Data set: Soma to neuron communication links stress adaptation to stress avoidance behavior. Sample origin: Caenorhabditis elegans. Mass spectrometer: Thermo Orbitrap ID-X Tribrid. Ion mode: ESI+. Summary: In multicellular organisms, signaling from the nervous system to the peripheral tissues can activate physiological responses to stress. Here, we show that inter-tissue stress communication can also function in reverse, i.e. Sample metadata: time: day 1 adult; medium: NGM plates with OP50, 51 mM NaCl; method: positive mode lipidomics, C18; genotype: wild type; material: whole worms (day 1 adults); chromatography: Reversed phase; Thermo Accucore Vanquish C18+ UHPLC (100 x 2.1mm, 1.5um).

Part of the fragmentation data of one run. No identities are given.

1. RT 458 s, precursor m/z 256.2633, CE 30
(256.2626 999) / (124.3628 190)

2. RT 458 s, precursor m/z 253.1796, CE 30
(109.5769 999) / (169.5458 870) / (202.3940 870) / (185.8759 823) / (128.6131 797)

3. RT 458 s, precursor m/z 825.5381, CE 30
(184.0730 999) / (146.9819 118) / (643.4732 95) / (667.4782 70) / (617.4525 61) / (185.0770 55) / (266.1925 52) / (100.8891 49) / (571.2952 49)

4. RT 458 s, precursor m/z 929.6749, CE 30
(184.0745 999) / (145.4892 370)

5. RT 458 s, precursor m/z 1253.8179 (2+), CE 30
(184.0732 999) / (667.4697 380) / (668.4753 232) / (850.5375 156) / (791.4608 144) / (851.5262 107) / (526.3301 107) / (828.5543 105) / (524.3125 72) / (1464.2587 61)
(1245.7294 59) / (450.2246 55) / (409.4187 54)

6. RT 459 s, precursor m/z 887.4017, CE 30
(184.0731 999) / (185.0771 57)

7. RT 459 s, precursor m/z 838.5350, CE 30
(184.0730 999) / (655.4727 333) / (146.9812 233) / (185.0761 91) / (779.4745 60) / (656.4666 57) / (667.4796 53)

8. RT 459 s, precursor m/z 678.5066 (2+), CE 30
(184.0732 999) / (666.4340 50)

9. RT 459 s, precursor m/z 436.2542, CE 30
(96.9051 999) / (169.2988 833) / (52.1317 828) / (268.7754 820) / (257.0652 819)

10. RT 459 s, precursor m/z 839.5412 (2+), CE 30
(184.0731 999) / (185.0767 99) / (668.4713 87) / (657.4755 75) / (667.4734 74) / (669.4780 54) / (1314.6903 42) / (170.3083 41)

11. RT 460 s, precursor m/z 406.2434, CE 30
(149.8954 999) / (238.2193 996) / (305.5287 955) / (210.7453 925) / (85.2736 888)

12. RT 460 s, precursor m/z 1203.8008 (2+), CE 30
(184.0728 999) / (248.8904 293) / (436.1111 276) / (369.9119 266) / (337.1456 221) / (1356.7145 221) / (173.3752 195)

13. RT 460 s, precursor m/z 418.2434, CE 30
(77.2135 999) / (106.0503 830) / (98.8405 827) / (97.1477 783)

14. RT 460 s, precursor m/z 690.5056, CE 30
(184.0730 999) / (651.2254 53) / (112.0373 42)

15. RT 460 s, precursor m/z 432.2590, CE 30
(366.4160 999) / (327.2100 968) / (425.0644 924) / (50.9578 908)

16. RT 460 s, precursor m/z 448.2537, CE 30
(245.2450 999) / (115.1144 993) / (88.0380 912)

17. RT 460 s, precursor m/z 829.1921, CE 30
(184.0734 999) / (185.0764 43)

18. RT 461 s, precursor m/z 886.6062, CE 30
(184.0731 999)

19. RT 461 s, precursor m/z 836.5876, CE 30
(184.0731 999)

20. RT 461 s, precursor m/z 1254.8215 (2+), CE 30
(184.0728 999) / (667.4703 200) / (524.3174 177) / (668.4728 168) / (526.3279 131) / (851.5410 116) / (828.5635 112) / (850.5327 99) / (829.5622 90) / (185.0783 86)
(791.4657 85) / (792.4870 81) / (370.2418 79)

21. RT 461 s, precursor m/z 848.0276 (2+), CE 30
(184.0729 999) / (524.3147 498) / (526.3330 302) / (527.3296 231) / (525.3160 171) / (567.4418 163) / (160.6364 136) / (1220.8678 131) / (732.2047 119) / (165.8824 107)

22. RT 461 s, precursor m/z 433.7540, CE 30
(341.1731 999) / (75.0357 967) / (272.2482 965) / (141.9203 862) / (234.1898 848) / (171.9312 721)

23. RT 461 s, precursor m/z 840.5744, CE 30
(184.0733 999) / (667.4676 116) / (146.9820 113) / (668.4745 81) / (185.0762 75) / (526.3285 74) / (124.9993 42)

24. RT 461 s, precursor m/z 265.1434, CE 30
(178.3753 999) / (61.0225 855)

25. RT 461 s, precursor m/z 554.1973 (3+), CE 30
(769.7618 999) / (228.1233 992) / (166.4449 913) / (630.3541 894) / (215.7656 888)

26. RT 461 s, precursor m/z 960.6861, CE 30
(184.0731 999) / (719.6737 167) / (604.0070 147) / (597.0146 140)

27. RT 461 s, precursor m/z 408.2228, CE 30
(63.3808 999) / (54.2116 945)

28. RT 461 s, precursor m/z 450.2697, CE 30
(180.0286 999) / (60.9198 911) / (88.2089 897) / (321.2240 874) / (62.8194 870) / (74.1222 761)

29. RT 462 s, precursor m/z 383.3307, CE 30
(383.3295 999) / (338.9912 317) / (54.5351 314) / (88.1423 301) / (68.1624 298) / (281.4921 292)

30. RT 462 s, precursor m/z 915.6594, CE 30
(184.0740 999) / (176.1709 538) / (123.1028 508) / (246.0431 447)

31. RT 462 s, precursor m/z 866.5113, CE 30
(162.9553 999) / (184.0735 725) / (807.4372 590) / (288.1621 204)

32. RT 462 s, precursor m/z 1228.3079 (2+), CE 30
(184.0733 999) / (667.4705 302) / (679.6483 188) / (850.5323 181) / (1262.7863 171) / (492.3525 170) / (367.1407 169) / (983.7872 160) / (325.0250 142) / (196.9185 141)

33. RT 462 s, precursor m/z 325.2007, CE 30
(60.3044 999) / (74.7737 991) / (119.4347 920) / (50.9760 847) / (92.3076 795) / (82.4983 783)

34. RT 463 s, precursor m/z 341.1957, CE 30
(198.0446 999) / (306.8400 992) / (86.2894 914)

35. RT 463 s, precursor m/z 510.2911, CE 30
(202.1083 999) / (96.5666 955) / (451.9721 847) / (185.3858 842) / (160.6072 753) / (120.4706 750) / (136.1759 730) / (182.7544 692) / (127.5657 683)

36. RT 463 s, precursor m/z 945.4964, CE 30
(184.0731 999) / (300.0143 113) / (524.3127 109) / (526.3317 106) / (301.0134 89) / (485.1707 51) / (373.1466 51) / (736.1180 50)

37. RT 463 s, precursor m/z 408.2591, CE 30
(58.1405 999) / (159.4268 942) / (66.2372 918) / (122.9827 918) / (143.1784 869) / (58.8187 837) / (51.3344 835) / (53.7413 800) / (176.7128 770)

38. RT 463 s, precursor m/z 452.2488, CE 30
(60.3577 999) / (239.1485 961) / (59.4618 925) / (308.9152 909) / (96.5592 896) / (64.7840 887) / (438.2661 859) / (67.8018 847) / (53.7923 817)

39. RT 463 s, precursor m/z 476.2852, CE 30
(70.9219 999) / (306.7121 949) / (119.8792 915) / (370.1153 906) / (357.7339 904) / (111.9572 870) / (163.9847 869) / (159.9094 840) / (146.1758 837) / (79.9578 833)
(166.9777 823) / (384.1116 802) / (108.9343 796) / (94.8656 779)

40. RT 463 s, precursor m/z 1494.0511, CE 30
(184.0732 999) / (1426.9807 60) / (296.2139 55) / (379.0683 48)

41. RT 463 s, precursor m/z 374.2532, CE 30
(88.1123 999) / (369.3690 715) / (57.6452 681) / (271.0334 667) / (60.8132 649)

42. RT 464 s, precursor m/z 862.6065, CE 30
(184.0731 999) / (185.0767 94) / (805.5618 55)

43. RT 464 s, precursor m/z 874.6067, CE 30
(184.0729 999) / (837.3727 175) / (171.1577 157) / (326.1853 140)

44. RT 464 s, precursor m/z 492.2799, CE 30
(206.3603 999) / (60.1414 998) / (107.3176 992) / (95.7398 989) / (96.6629 947)

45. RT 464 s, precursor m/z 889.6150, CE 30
(184.0739 999) / (185.0761 256) / (332.3830 228) / (425.7124 212) / (380.7652 209) / (180.7868 208) / (439.4680 206) / (430.0330 201)

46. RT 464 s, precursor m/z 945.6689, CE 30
(184.0735 999) / (300.0151 109) / (301.0128 94) / (137.0940 84) / (526.3253 79) / (501.6635 70) / (717.9330 66)

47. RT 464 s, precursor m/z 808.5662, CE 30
(184.0731 999) / (185.0765 308) / (186.0775 293) / (667.4710 181) / (86.0965 77) / (164.0087 70) / (120.9663 65) / (187.0814 62)

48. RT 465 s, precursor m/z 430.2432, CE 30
(88.1119 999) / (189.7383 678) / (61.4781 668) / (211.6188 636) / (72.2208 633) / (130.2910 614) / (209.6257 606) / (109.6122 572) / (54.8049 549)

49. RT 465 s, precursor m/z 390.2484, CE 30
(149.0232 999) / (153.0809 122) / (97.0659 119) / (332.3636 116)

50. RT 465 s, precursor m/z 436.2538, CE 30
(149.0234 999) / (132.7239 326) / (74.2013 282) / (60.4794 279)

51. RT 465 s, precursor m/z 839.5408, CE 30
(184.0731 999) / (656.4735 147) / (146.9816 143) / (185.0764 91) / (667.4620 66) / (364.6750 56) / (717.2117 53) / (743.6111 51) / (137.0026 48)

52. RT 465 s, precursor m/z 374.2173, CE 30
(59.7403 999) / (57.1141 911) / (116.9495 877)

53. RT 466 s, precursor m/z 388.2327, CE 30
(88.1120 999) / (138.5770 442)

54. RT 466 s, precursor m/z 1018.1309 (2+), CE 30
(999.6379 999) / (166.1591 467) / (1000.1472 446) / (999.1248 341) / (1000.6561 233) / (216.1237 182) / (367.2591 143) / (285.1827 122) / (298.2004 117) / (485.2841 108)
(1833.1012 108) / (284.1872 100) / (608.9014 96) / (499.2960 93)

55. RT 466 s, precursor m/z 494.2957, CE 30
(185.2649 999) / (216.4369 991) / (88.7461 971) / (167.2259 926) / (68.6999 911)

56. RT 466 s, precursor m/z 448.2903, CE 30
(88.1119 999) / (349.2059 387) / (105.6973 355) / (168.5055 351) / (297.3789 351) / (132.3030 320) / (165.3552 313) / (80.4331 311)

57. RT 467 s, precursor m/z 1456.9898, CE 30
(184.0731 999) / (804.5663 57)

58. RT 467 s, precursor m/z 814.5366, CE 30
(184.0730 999) / (185.0768 63) / (645.4889 61) / (146.9818 54) / (631.4688 52) / (86.0967 44)

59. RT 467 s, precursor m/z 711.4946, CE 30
(132.0921 999) / (680.9526 886) / (332.3579 840) / (424.0906 795)

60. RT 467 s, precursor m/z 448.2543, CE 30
(88.1118 999) / (264.1613 323)

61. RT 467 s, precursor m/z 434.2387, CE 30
(131.1417 999) / (88.1123 981) / (69.5086 881) / (112.4295 833) / (188.3512 787) / (278.7800 787) / (94.6541 773) / (397.5810 749)

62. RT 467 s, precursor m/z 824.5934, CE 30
(184.0731 999) / (184.0522 49)

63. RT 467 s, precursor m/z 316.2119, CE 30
(111.0441 999) / (316.2080 777) / (270.0547 718) / (78.3863 669) / (124.4349 637) / (60.7534 636) / (64.3182 632) / (63.5075 583)

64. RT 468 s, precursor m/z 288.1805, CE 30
(106.0862 999) / (88.0754 627) / (110.7055 305) / (81.5593 256) / (94.9698 255)

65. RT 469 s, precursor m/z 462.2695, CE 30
(393.9567 999) / (202.1769 979) / (365.8931 974) / (90.9626 860) / (98.8592 819)

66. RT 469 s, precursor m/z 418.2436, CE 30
(81.7756 999) / (63.2647 990) / (189.1514 790)

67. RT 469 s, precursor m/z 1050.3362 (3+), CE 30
(1050.3428 999) / (216.1242 170) / (298.2027 153) / (979.3126 136) / (710.4358 126) / (285.1829 122) / (344.3148 121)

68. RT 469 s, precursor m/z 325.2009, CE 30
(231.6217 999) / (58.7041 928)

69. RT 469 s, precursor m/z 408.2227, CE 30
(355.7149 999) / (238.8123 905) / (101.0596 849) / (75.9956 823) / (276.2427 815) / (69.0244 801) / (111.0813 798)

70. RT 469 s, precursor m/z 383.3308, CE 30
(383.3299 999) / (202.7145 306) / (88.1124 298) / (174.4311 284) / (125.3919 275) / (72.9085 274)

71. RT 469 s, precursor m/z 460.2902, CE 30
(159.0653 999) / (145.1859 735) / (105.8805 706) / (96.0151 661)

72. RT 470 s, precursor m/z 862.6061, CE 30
(184.0730 999) / (804.5529 44)

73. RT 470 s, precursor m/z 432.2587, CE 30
(88.1120 999) / (345.1663 472) / (270.0332 418) / (89.9495 393)

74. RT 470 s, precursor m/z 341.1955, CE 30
(62.4564 999) / (51.0712 944) / (72.7964 928) / (93.3176 916) / (71.8807 879)

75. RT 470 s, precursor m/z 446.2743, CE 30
(126.8352 999) / (54.9881 973) / (88.1118 962) / (133.1040 845)

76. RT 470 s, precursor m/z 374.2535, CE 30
(88.1121 999) / (74.0964 954) / (156.6295 872) / (275.7935 870) / (50.4906 764)

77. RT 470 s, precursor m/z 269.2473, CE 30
(123.0800 999) / (63.2518 749)

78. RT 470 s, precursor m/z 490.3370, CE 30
(144.1077 999) / (87.0149 826) / (176.8405 824) / (229.5402 809)

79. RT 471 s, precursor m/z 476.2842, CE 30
(88.1121 999) / (78.6105 968) / (71.6407 964) / (94.6592 963) / (160.7470 891)

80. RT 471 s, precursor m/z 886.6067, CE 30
(184.0732 999) / (502.3305 110) / (554.7120 92) / (201.5932 72) / (130.3467 71)

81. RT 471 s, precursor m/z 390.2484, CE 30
(149.0228 999) / (91.8963 131) / (202.2043 127) / (342.2051 124) / (58.0505 120)

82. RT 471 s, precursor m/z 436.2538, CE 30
(149.0231 999) / (231.1803 456) / (79.0232 395) / (213.9922 390) / (64.8880 382) / (96.1212 345)

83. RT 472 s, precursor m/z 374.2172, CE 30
(88.1121 999) / (370.8674 900) / (231.1641 804) / (81.9995 695)

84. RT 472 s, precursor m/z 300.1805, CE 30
(50.3230 999) / (293.1907 858) / (98.7979 844) / (109.0641 780) / (61.1505 757)

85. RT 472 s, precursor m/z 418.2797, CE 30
(67.3208 999) / (350.7609 989) / (88.1119 937) / (187.6982 899) / (251.3627 865) / (67.7247 829) / (54.5756 804)

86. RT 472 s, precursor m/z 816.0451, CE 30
(184.0731 999) / (86.0961 64) / (146.9815 63)

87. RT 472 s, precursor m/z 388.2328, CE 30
(88.1121 999) / (105.8697 499) / (324.5969 494) / (140.9513 493) / (133.4738 470)

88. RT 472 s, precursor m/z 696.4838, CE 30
(119.0852 999) / (133.0648 211) / (146.8346 62) / (354.0009 57)

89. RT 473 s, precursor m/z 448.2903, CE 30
(431.5589 999) / (88.1121 972) / (210.9908 889) / (97.0644 886) / (51.1784 781) / (70.2513 776)

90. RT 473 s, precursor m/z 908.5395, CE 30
(643.4752 999) / (146.9812 784) / (767.4673 487) / (184.0735 318) / (826.5361 304) / (644.4758 214) / (185.9473 170)

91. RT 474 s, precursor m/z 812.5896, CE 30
(184.0732 999) / (623.5007 75) / (94.9532 59) / (588.6622 58) / (259.2325 55) / (521.1269 53) / (189.8936 50) / (518.9214 50) / (344.1258 50) / (122.9800 47)
(118.1487 45)
